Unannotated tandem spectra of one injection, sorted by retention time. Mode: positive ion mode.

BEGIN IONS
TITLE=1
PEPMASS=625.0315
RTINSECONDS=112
393.9670 3
413.9812 2
475.9963 2
477.9909 5
540.0037 13
541.0079 4
558.0115 4
621.9586 5
622.0269 100
623.0308 24
END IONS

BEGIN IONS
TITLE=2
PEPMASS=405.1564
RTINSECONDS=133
103.0528 7
127.0334 35
128.0354 11
129.1034 14
130.0622 15
136.0624 10
150.0350 10
151.0925 10
158.0614 100
159.0746 7
176.0704 97
177.0726 9
233.0515 7
236.0553 10
239.1026 10
269.1147 8
284.0854 14
302.0960 14
303.0967 10
304.0819 9
328.0728 8
361.1605 7
END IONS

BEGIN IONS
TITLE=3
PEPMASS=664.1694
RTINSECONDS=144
145.1054 7
184.0924 15
199.0756 7
211.0010 8
261.1259 11
293.0970 27
294.1039 7
335.0854 12
384.1104 8
437.1512 92
438.1591 19
454.1377 7
491.1540 11
503.1688 7
535.1307 17
549.2090 9
566.1930 100
567.1953 16
568.1860 15
589.1370 9
622.0276 42
664.1724 19
END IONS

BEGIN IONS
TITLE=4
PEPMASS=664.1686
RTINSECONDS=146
159.0580 11
177.0292 13
184.0938 18
231.0418 11
259.1089 16
261.1250 12
293.0988 35
294.1036 9
306.0710 10
325.0996 13
359.1009 14
419.1424 9
437.1501 100
438.1597 20
439.1480 17
491.1548 9
535.1292 9
536.1328 8
549.1949 9
566.1927 83
567.1927 22
622.0271 21
END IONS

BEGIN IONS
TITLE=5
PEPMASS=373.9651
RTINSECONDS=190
97.1015 4
126.0573 6
128.0715 4
155.0819 4
174.0249 5
182.9489 6
184.0981 7
207.1281 4
218.0942 4
234.9493 4
243.0873 100
245.1125 4
308.2061 6
319.0996 4
359.1291 15
END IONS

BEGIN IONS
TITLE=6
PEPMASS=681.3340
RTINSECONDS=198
129.1024 8
130.0506 4
136.0741 13
137.0790 5
183.1447 9
207.1097 5
211.1443 27
226.1598 4
227.1567 5
233.0943 8
245.0763 4
251.1017 31
279.0959 25
280.0898 4
344.1797 100
345.1802 13
454.2556 5
542.2963 12
558.2773 5
600.8115 4
622.0292 21
681.3369 5
END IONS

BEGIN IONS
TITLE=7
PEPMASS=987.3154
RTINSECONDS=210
155.1194 10
173.1266 33
184.1150 11
201.1238 22
515.2718 13
546.3098 11
818.8679 10
889.6049 11
893.4722 13
921.9909 10
926.0089 12
967.9833 19
971.4530 17
972.8413 16
978.8127 10
982.9102 12
984.4872 10
984.6581 20
984.8370 10
985.0077 14
985.1375 27
987.3054 100
END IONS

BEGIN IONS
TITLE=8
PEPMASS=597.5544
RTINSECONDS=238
93.0727 5
120.0809 18
129.1011 10
171.1118 11
176.1093 10
177.1031 6
181.0966 7
199.1080 10
221.1269 100
222.1307 10
226.1148 10
226.1547 5
231.1549 6
244.1307 6
249.1262 19
276.1750 7
331.1573 21
367.1732 5
376.1846 7
459.2511 6
498.2932 5
506.2107 5
END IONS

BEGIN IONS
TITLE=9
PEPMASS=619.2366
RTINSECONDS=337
148.0030 22
148.0742 10
202.0802 20
313.1593 18
315.1671 13
325.1459 15
393.9684 10
395.2489 12
395.9672 10
413.9774 22
455.9832 19
457.9900 9
475.9908 21
478.0117 18
484.2512 20
485.2541 11
502.2556 23
503.2587 10
538.2668 10
539.9990 100
541.0188 9
558.0200 23
END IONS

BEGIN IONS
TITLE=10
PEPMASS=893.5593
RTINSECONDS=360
104.1079 14
169.0971 4
184.0727 18
431.2135 8
438.2086 5
450.2901 4
468.2535 5
468.3070 100
469.3095 31
470.3050 4
489.2812 4
490.2879 26
491.2933 17
END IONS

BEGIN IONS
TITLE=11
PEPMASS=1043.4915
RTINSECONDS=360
104.1104 9
159.0898 6
184.0695 11
199.0992 5
203.0574 5
377.1832 5
431.2153 10
448.1960 6
468.3114 23
490.2885 100
491.2947 28
701.2466 6
825.7050 5
957.5898 5
END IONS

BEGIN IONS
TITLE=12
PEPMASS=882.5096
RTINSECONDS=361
104.1078 10
184.0727 17
450.2940 4
468.3064 100
469.3091 25
470.3133 4
END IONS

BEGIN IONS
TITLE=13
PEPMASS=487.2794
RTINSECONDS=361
104.1082 35
146.9822 8
285.2410 8
431.2154 100
432.2190 6
450.2958 2
END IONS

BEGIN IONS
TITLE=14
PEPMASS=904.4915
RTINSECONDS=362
104.1081 14
431.2147 20
432.2195 3
490.2879 100
491.2914 28
492.2957 4
END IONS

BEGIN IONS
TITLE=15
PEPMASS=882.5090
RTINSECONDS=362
104.1088 9
184.0729 18
450.2946 3
468.3058 100
469.3109 18
470.3134 5
END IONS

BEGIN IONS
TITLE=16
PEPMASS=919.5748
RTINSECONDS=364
104.1086 35
106.1165 6
123.0455 7
184.0699 11
202.0853 6
311.2502 11
330.1784 6
431.2180 6
432.2226 10
437.1971 7
450.2913 8
457.2470 6
468.3049 100
469.3073 19
490.2316 6
490.2895 23
491.3063 6
502.2928 6
506.2587 7
516.3132 13
588.8300 7
737.3916 10
END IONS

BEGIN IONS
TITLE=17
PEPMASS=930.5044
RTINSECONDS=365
102.0496 2
104.1090 9
146.9822 2
184.0780 7
240.1397 2
438.1996 3
457.2305 27
458.2234 4
490.2836 3
494.3182 2
495.3369 2
516.3035 100
516.5243 2
517.3081 21
518.3049 7
END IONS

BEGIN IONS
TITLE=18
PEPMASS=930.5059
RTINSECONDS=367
104.1098 11
146.9837 7
157.1320 6
173.1308 5
184.0716 6
227.1788 5
300.1346 5
301.1324 6
311.2653 8
457.2344 16
466.1898 5
476.2758 7
492.2926 4
494.3443 5
516.3058 100
517.3124 29
518.3195 18
594.2110 5
708.2792 6
729.4050 4
END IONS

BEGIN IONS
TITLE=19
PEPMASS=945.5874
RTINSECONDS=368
184.0732 100
185.0750 8
311.2593 3
431.2248 2
452.2713 3
454.3189 3
474.2564 8
475.2610 4
476.3082 3
477.3136 4
490.2986 3
494.3190 83
495.3225 25
496.2365 45
496.3245 4
497.2419 7
498.2416 2
516.3057 3
517.3159 3
540.3157 2
END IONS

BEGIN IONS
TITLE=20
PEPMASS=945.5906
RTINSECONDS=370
104.1072 4
184.0719 20
476.3140 2
494.3213 100
495.3258 26
496.2388 3
496.3282 6
516.3033 2
END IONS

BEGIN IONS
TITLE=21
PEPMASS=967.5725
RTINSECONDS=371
104.1066 17
184.0702 4
457.2266 9
458.2308 3
474.2974 3
494.2785 2
494.3194 16
495.3254 6
516.3043 100
517.3140 22
518.3154 7
END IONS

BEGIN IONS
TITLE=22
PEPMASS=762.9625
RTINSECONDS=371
104.1076 33
184.0753 4
457.2324 13
494.3199 8
516.2291 2
516.3032 100
517.3076 26
518.3071 6
END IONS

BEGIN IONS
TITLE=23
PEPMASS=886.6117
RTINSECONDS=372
104.1080 7
184.0728 13
476.3109 4
494.3225 100
495.3261 26
496.3224 5
END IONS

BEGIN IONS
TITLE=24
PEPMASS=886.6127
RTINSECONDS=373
104.1080 11
184.0738 15
476.3126 2
494.3222 100
495.3245 27
496.3365 4
516.2988 4
END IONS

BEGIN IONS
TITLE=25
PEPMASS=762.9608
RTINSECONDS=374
104.1073 30
105.1031 3
183.9829 3
184.0710 8
187.0820 3
350.8662 3
457.2371 12
494.3203 7
495.3179 5
516.3042 100
516.6101 3
517.3041 47
518.3126 4
558.3440 3
647.2683 3
664.2233 3
END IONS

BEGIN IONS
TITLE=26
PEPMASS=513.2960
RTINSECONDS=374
104.1081 43
146.9820 8
311.2559 4
457.2308 100
458.2341 7
END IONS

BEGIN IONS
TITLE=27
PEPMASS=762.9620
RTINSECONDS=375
86.0948 3
104.1086 31
105.1060 2
184.0741 6
457.2331 18
458.2418 7
480.2025 2
494.3273 7
495.2678 3
495.3270 3
516.3032 100
517.3047 31
518.3206 8
END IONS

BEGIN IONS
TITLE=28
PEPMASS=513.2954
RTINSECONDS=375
86.0970 2
104.1076 39
146.9809 5
311.2556 6
457.2304 100
458.2349 8
END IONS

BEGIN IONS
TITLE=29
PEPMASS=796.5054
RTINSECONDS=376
104.1078 30
457.2309 42
458.2362 10
516.3038 100
517.3069 26
518.3097 5
END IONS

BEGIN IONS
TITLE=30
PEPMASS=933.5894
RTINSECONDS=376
104.0777 5
104.1083 30
175.0352 5
184.0747 8
193.1233 5
337.2664 6
341.2344 4
432.2097 5
457.2301 11
458.2425 5
482.3246 12
494.1758 4
494.3240 100
495.3262 45
496.3403 5
504.3072 10
516.3033 61
517.3068 24
518.2994 8
520.2609 4
542.2488 8
582.1889 5
END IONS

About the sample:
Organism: Mus musculus
Mass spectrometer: maXis 4G
Material: colon
Extract: methanol-water (7:3)
Treatment: vehicle
Title: Bile acids gavage experiment
